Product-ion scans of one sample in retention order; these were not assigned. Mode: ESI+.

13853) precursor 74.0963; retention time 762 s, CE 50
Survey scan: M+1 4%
mz 74.0964; I 9999,
mz 46.0651; I 1060

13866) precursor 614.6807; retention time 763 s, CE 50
mz 84.0811; I 9999,
mz 129.1013; I 7919,
mz 359.1866; I 6576,
mz 94.9622; I 6367,
mz 417.2224; I 6098,
mz 226.1710; I 5649,
mz 519.2373; I 5605

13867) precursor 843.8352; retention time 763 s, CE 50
mz 722.8931; I 9999,
mz 470.6911; I 9247,
mz 772.4912; I 8710

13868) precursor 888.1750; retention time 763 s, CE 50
mz 361.5850; I 9999,
mz 565.4533; I 9633

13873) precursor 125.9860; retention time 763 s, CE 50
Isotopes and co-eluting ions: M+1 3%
mz 84.9591; I 9999,
mz 108.0444; I 6860,
mz 102.9295; I 4008,
mz 42.0218; I 3972

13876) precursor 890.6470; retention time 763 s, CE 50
mz 718.3746; I 9999,
mz 868.4602; I 7991,
mz 473.5563; I 7480,
mz 409.5485; I 6734

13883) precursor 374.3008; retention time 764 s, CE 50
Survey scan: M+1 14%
mz 202.9255; I 9999,
mz 195.2171; I 8886,
mz 277.0786; I 8476,
mz 205.9241; I 7699,
mz 130.8261; I 7553,
mz 247.1404; I 7548,
mz 355.9391; I 7221,
mz 62.9765; I 7138

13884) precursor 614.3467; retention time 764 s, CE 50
mz 84.0815; I 9999,
mz 72.0810; I 8695,
mz 496.7451; I 8222,
mz 251.2444; I 8100,
mz 214.8054; I 8095

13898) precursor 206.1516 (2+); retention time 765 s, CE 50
mz 206.1521; I 9999,
mz 84.0809; I 6059,
mz 253.2271; I 3825,
mz 399.1776; I 3759,
mz 58.9135; I 3554,
mz 216.8457; I 3488,
mz 61.5942; I 3278,
mz 72.0304; I 3252,
mz 354.7821; I 3247,
mz 105.7326; I 3242

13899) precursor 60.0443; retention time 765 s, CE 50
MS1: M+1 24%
mz 60.0443; I 9999,
mz 43.0178; I 3850,
mz 42.0336; I 242,
mz 44.5519; I 111

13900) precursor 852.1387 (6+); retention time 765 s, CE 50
mz 2680.9783; I 9999,
mz 2533.4780; I 8705

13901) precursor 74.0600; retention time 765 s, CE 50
mz 46.0651; I 9999,
mz 74.0601; I 462

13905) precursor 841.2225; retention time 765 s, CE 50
mz 841.2831; I 9999,
mz 964.5116; I 4338

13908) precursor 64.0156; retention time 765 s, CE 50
mz 61.3546; I 9999,
mz 61.2861; I 9154,
mz 52.0943; I 7802

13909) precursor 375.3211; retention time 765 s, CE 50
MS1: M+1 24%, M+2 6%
mz 62.6416; I 9999,
mz 70.9125; I 9740

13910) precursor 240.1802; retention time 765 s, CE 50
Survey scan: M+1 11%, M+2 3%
mz 168.7847; I 9999,
mz 159.7773; I 9921,
mz 62.7527; I 9838,
mz 168.2303; I 9818,
mz 92.1469; I 9755,
mz 62.3950; I 9716,
mz 82.9266; I 9706,
mz 51.3133; I 9389,
mz 97.7049; I 9320,
mz 57.4856; I 8671

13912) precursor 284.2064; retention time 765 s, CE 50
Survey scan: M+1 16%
mz 61.9534; I 9999,
mz 89.0005; I 8964,
mz 249.8811; I 8808,
mz 280.7544; I 8075

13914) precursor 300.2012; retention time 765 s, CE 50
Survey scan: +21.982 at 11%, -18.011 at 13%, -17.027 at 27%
mz 94.1629; I 9999,
mz 83.9047; I 7182,
mz 64.1411; I 6967,
mz 78.1961; I 6943,
mz 243.1880; I 6254

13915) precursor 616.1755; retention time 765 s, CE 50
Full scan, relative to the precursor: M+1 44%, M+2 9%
mz 616.1733; I 9999,
mz 498.1473; I 9262,
mz 557.1587; I 8090,
mz 497.1453; I 7987,
mz 483.1293; I 1870,
mz 192.8927; I 1570

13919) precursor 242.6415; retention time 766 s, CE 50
mz 84.0809; I 9999,
mz 84.0443; I 6738,
mz 85.5904; I 5063,
mz 82.9344; I 4597

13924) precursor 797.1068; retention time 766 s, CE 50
mz 796.9632; I 9999,
mz 1220.5764; I 5971

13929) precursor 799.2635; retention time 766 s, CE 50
mz 1501.9753; I 9999,
mz 2566.2310; I 9984

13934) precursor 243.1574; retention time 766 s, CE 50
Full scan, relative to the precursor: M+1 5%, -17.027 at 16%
mz 84.0805; I 9999,
mz 84.0445; I 5205,
mz 92.8726; I 4624,
mz 177.2050; I 4448,
mz 55.0578; I 4209

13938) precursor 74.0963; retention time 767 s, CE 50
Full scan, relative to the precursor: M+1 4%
mz 74.0964; I 9999,
mz 46.0651; I 1003

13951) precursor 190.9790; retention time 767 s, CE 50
mz 123.4405; I 9999,
mz 105.9636; I 9438,
mz 107.9586; I 9037,
mz 144.9863; I 8876,
mz 73.3289; I 8793,
mz 98.8316; I 8612,
mz 90.2128; I 8227

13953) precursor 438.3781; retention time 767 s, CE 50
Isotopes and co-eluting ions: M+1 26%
mz 89.0600; I 9999,
mz 428.0248; I 7001,
mz 114.9794; I 6684,
mz 89.0900; I 5273,
mz 349.8912; I 5068

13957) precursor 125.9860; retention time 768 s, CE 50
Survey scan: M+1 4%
mz 84.9599; I 9999,
mz 109.0348; I 6039,
mz 63.0329; I 5219

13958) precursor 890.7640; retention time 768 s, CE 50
mz 862.2325; I 9999,
mz 817.9581; I 9071,
mz 866.5195; I 9055,
mz 553.3041; I 8818,
mz 767.4410; I 8778,
mz 869.4965; I 8540,
mz 634.5107; I 8033

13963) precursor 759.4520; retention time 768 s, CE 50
mz 110.0716; I 9999,
mz 84.0808; I 7001,
mz 81.8998; I 4636,
mz 91.4334; I 4526

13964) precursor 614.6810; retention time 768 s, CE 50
mz 129.1028; I 9999,
mz 72.0810; I 9174,
mz 84.0806; I 8354,
mz 86.0966; I 5927,
mz 70.0650; I 5644,
mz 503.1268; I 4875,
mz 241.1294; I 4111

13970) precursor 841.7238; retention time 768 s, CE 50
mz 837.1123; I 9999,
mz 636.8378; I 5063,
mz 637.8243; I 4694

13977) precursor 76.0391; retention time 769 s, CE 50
mz 76.0391; I 9999,
mz 48.1697; I 5908,
mz 56.7785; I 5786

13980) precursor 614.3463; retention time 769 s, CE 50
mz 84.0810; I 9999,
mz 72.0807; I 8852,
mz 225.8814; I 4997,
mz 535.3874; I 4772,
mz 451.1552; I 4755,
mz 342.9052; I 4677,
mz 70.0653; I 4597,
mz 453.4009; I 4235,
mz 611.4671; I 4138

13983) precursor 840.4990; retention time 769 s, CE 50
mz 110.0711; I 9999,
mz 129.1018; I 3679,
mz 120.0807; I 2810,
mz 114.4215; I 1765,
mz 285.3665; I 1484,
mz 163.2258; I 1454

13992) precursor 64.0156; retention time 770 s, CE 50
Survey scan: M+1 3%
mz 59.3392; I 9999,
mz 47.6318; I 7519

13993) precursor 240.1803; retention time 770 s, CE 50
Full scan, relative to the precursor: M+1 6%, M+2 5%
mz 82.8757; I 9999,
mz 153.1192; I 9791,
mz 57.8382; I 9355

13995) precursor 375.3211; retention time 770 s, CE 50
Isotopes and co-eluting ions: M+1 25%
mz 100.0869; I 9999,
mz 252.8064; I 8744,
mz 358.2979; I 8280,
mz 71.4607; I 7904

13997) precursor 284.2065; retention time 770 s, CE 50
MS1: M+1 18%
mz 228.4236; I 9999,
mz 141.6860; I 9555,
mz 57.3570; I 8769,
mz 184.1246; I 8568,
mz 77.9315; I 8007,
mz 54.7737; I 7026,
mz 117.4616; I 6796

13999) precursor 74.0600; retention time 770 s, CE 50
mz 46.0650; I 9999,
mz 74.0602; I 658

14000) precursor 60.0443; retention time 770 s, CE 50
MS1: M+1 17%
mz 60.0443; I 9999,
mz 43.0178; I 3603,
mz 42.0338; I 207,
mz 40.9158; I 87

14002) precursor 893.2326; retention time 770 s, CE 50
mz 435.1894; I 9999

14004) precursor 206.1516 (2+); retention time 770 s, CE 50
mz 206.1523; I 9999,
mz 84.0811; I 3991,
mz 58.0650; I 3706,
mz 94.8498; I 3520,
mz 163.4411; I 3340,
mz 178.5342; I 3083,
mz 273.8832; I 3051

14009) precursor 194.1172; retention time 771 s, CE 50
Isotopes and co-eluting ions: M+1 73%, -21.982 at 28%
mz 135.0441; I 9999,
mz 194.1180; I 5302,
mz 58.0652; I 2956,
mz 107.0493; I 1874

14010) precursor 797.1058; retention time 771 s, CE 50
mz 2230.6667; I 9999,
mz 1932.3442; I 8686,
mz 1196.1331; I 8583

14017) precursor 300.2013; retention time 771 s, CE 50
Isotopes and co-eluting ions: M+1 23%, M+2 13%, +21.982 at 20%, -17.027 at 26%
mz 162.9221; I 9999,
mz 58.2204; I 8642,
mz 50.8916; I 8564,
mz 93.3818; I 8261,
mz 94.8841; I 7934,
mz 89.1619; I 7753,
mz 81.3529; I 7358

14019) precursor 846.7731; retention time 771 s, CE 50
mz 110.0711; I 9999,
mz 129.1019; I 2467,
mz 692.1467; I 2274,
mz 816.9860; I 1971

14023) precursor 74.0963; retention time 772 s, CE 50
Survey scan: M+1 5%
mz 74.0964; I 9999,
mz 46.0651; I 1033

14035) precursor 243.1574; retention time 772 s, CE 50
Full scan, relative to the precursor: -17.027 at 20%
mz 84.0440; I 9999,
mz 84.0805; I 6904,
mz 51.9775; I 5771,
mz 56.0132; I 5463,
mz 125.0713; I 5444,
mz 194.8823; I 5302

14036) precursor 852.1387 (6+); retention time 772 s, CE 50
mz 3465.4226; I 9999,
mz 601.0067; I 7465

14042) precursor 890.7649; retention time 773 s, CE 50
mz 767.4384; I 9999,
mz 654.3610; I 9223,
mz 866.5321; I 6806,
mz 655.3599; I 6720,
mz 553.3053; I 6342,
mz 721.3970; I 6246,
mz 772.4193; I 6201,
mz 517.9869; I 5810,
mz 512.1802; I 5013

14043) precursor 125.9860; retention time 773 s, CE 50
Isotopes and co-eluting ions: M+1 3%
mz 108.0446; I 9999,
mz 71.5633; I 6987,
mz 67.7704; I 6567,
mz 89.2223; I 6113,
mz 45.0385; I 5683,
mz 55.0290; I 5668,
mz 85.3770; I 5629

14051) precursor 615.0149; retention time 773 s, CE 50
mz 72.0810; I 9999,
mz 84.0808; I 8261,
mz 70.0653; I 5288,
mz 129.1020; I 5102,
mz 86.0965; I 4248,
mz 167.9648; I 4089,
mz 89.8919; I 3396,
mz 132.0140; I 3381

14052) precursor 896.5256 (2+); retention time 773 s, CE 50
mz 228.4242; I 9999,
mz 1412.3496; I 8163,
mz 505.5299; I 7128,
mz 558.8173; I 6830,
mz 606.2027; I 6752,
mz 260.1710; I 6474

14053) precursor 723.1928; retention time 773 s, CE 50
mz 205.2853; I 9999,
mz 110.0716; I 8974,
mz 236.9679; I 8554,
mz 202.9769; I 7929

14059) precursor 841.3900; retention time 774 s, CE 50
mz 767.4420; I 9999,
mz 750.4373; I 9467,
mz 595.4011; I 7980

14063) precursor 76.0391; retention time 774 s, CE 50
mz 42.4527; I 9999,
mz 76.0399; I 9589

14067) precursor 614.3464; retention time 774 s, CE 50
mz 84.0809; I 9999,
mz 70.0653; I 6635,
mz 72.0806; I 6254,
mz 129.1024; I 6249,
mz 86.0963; I 5995,
mz 575.8764; I 3530,
mz 520.0182; I 3396

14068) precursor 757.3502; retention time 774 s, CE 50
mz 520.1050; I 9999,
mz 461.5090; I 9898,
mz 553.3091; I 9713

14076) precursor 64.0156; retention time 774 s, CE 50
mz 58.5390; I 9999,
mz 53.7554; I 9106,
mz 48.0728; I 9062,
mz 55.0734; I 8608,
mz 47.8808; I 8510,
mz 53.9626; I 8427,
mz 45.5688; I 8319,
mz 46.5770; I 8149,
mz 57.4837; I 7792,
mz 59.0860; I 7782

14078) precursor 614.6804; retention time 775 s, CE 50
mz 72.0807; I 9999,
mz 70.0652; I 8612,
mz 84.0809; I 8603,
mz 129.1027; I 5932,
mz 86.0964; I 4978,
mz 389.3422; I 3764,
mz 472.3400; I 3332,
mz 185.1652; I 3271

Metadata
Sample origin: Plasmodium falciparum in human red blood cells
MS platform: Thermo Orbitrap Exploris 240
Treatment: vehicle (DMSO)
Material: red blood cells
Time: 12 h
Strain: PfD7-GFP
Health: infected
Run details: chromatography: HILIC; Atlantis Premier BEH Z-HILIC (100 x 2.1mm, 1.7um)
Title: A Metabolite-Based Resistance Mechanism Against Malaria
